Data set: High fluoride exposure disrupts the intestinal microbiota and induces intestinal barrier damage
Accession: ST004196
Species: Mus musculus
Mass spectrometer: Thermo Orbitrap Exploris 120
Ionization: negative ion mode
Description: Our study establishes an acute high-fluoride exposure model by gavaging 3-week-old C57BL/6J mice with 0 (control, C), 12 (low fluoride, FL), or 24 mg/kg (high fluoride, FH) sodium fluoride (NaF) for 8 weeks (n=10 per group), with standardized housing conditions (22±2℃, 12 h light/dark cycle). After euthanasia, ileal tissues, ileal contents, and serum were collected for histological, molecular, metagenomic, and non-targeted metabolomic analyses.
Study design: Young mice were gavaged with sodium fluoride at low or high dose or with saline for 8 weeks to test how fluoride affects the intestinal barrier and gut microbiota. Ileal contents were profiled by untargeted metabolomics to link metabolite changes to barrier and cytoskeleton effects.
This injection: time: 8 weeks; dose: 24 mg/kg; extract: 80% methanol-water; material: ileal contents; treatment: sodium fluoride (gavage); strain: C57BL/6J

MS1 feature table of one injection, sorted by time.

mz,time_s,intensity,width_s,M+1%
661.275,285,1.0e6,12,-
297.614,285,8.6e5,10,44
97.509,285,7.0e5,2,-
435.239,285,6.0e5,11,-
594.240,285,6.0e5,11,-
477.158,285,5.8e5,4,-
530.286,285,5.4e5,9,-
504.303,285,5.3e5,4,-
357.173,285,3.8e6,12,-
571.236,285,3.0e6,3,48
377.200,285,1.8e6,8,37
429.158,285,1.1e6,4,32
801.550,285,8.6e5,3,49
933.469,285,5.4e5,2,58
735.910,285,5.4e5,1,-
515.285,285,5.0e5,5,-
523.200,285,4.1e6,3,37
387.239,285,3.7e6,30,15
377.232,285,3.3e6,4,32
499.752,285,1.6e6,4,-
629.332,285,1.0e6,3,-
341.196,285,6.5e5,3,-
97.622,285,6.4e5,2,-
539.322,285,6.0e5,3,-
878.522,285,5.2e5,3,-
90.171,286,1.8e6,1,-
443.237,286,1.5e6,4,-
543.298,286,1.3e6,3,33
90.283,286,8.5e5,2,-
891.559,286,7.5e5,2,62
476.247,286,6.7e5,9,-
702.887,286,5.7e5,2,117
847.511,286,5.4e5,3,-
358.176,286,8.9e5,9,-
491.754,286,6.8e5,3,-
694.890,286,5.7e5,2,-
627.352,286,2.9e6,2,40
719.509,286,1.8e6,3,47
475.109,286,1.4e6,5,31
721.524,286,1.4e6,2,36
455.174,286,1.3e6,8,-
629.367,286,1.1e6,2,42
90.395,286,1.0e6,2,-
349.214,286,9.6e5,2,-
473.251,286,9.5e5,4,40
500.253,286,8.4e5,3,-
799.536,286,8.1e5,2,58
390.166,286,7.9e5,7,-
510.161,286,6.1e5,9,-
553.337,286,3.3e6,2,-
567.317,286,1.4e6,3,29
997.614,286,8.4e5,2,63
199.996,286,8.1e5,11,-
733.489,286,7.8e5,2,-
691.268,286,7.5e5,2,62
553.194,286,7.1e5,4,-
999.628,286,5.9e5,3,-
595.275,287,4.0e6,3,31
417.194,287,1.3e6,21,-
829.545,287,9.8e5,3,33
439.269,287,6.6e5,3,-
703.894,287,5.5e5,3,-
421.258,287,2.1e6,3,31
343.212,287,1.4e6,5,-
543.262,287,1.2e6,6,40
439.179,287,9.8e5,7,-
486.342,287,8.2e5,2,-
827.530,287,7.0e5,2,59
599.343,287,7.0e5,2,-
556.330,287,4.3e6,7,-
869.576,287,2.3e6,2,57
871.591,287,1.9e6,2,49
563.231,287,1.1e6,3,45
765.441,287,4.3e6,3,49
372.184,287,1.5e6,6,-
457.295,287,9.1e5,3,-
620.288,287,9.1e5,2,55
547.291,287,7.7e5,2,-
357.227,287,6.2e5,3,-
928.648,287,5.9e5,2,-
305.124,288,1.9e6,10,-
490.256,288,1.4e6,5,32
469.279,288,1.3e6,3,-
207.994,288,5.3e5,10,-
960.619,288,2.8e6,3,60
962.634,288,2.6e6,2,47
435.274,288,1.7e6,3,30
307.191,288,1.3e6,2,-
467.264,288,6.9e5,6,-
459.274,288,6.8e5,2,-
561.263,288,6.8e5,5,-
486.162,288,6.6e5,10,-
654.273,288,4.0e6,2,51
557.335,288,1.5e6,8,25
400.215,288,1.0e6,6,-
649.357,288,8.9e5,3,41
492.227,288,6.5e5,5,-
255.160,288,6.3e5,2,-
633.327,288,5.5e5,3,-
975.471,288,5.2e5,2,-
